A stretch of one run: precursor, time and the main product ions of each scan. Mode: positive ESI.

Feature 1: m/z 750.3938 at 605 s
339.148 5
413.262 8
414.270 6
583.579 4
693.335 7
709.378 100
710.380 52
711.377 53
712.377 20
713.387 8

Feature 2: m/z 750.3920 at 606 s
226.950 5
693.351 8
695.356 5
696.343 3
709.376 100
710.381 46
711.376 53
712.376 25
713.380 5
750.402 6

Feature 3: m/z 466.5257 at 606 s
153.869 67
226.946 70
240.138 71
242.284 100
339.269 73
383.120 82
384.757 78
406.945 73
418.008 70
450.479 67

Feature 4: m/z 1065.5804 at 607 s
339.135 100
340.140 24
341.140 4
428.208 50
429.212 17
543.286 58
544.288 23
545.298 46
546.304 19
547.309 3

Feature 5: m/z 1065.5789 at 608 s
339.136 100
340.139 28
341.143 4
428.209 44
429.212 19
543.286 39
544.290 18
545.300 44
546.304 26
547.304 6

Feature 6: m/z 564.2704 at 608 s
226.953 6
318.162 8
355.108 100
356.112 44
357.109 28
430.911 6
444.185 68
445.189 36
446.186 21
447.188 8

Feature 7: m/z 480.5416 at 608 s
107.967 17
207.003 15
212.235 18
243.282 14
316.157 17
343.100 20
357.202 17
413.264 100
414.267 23
416.301 16

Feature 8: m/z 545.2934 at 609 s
339.138 100
340.140 23
341.143 2
413.190 2
413.262 2
428.211 37
429.215 15
430.218 3
543.289 3
545.297 2

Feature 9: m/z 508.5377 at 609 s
107.076 51
145.089 46
155.183 90
175.136 45
256.264 66
373.694 48
413.259 100
467.384 47
505.803 50
506.278 45

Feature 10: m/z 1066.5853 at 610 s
339.136 100
340.139 29
341.146 8
428.210 38
429.213 17
430.215 11
543.286 55
544.288 24
545.303 41
546.308 13

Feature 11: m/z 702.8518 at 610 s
158.966 14
226.953 62
294.944 10
362.928 32
430.916 100
431.242 10
458.301 12
498.895 18
566.884 42
700.397 13

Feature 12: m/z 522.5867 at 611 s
105.071 61
158.964 26
212.137 26
252.875 31
313.192 36
368.239 27
413.265 100
488.323 48
520.481 29
520.580 36

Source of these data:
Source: Cyanobacteria
MS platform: maXis
Preparation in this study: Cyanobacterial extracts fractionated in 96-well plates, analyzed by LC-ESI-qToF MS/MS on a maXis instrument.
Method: LC-ESI-qToF MS/MS, maXis
Title: Cyanobacteria
Repository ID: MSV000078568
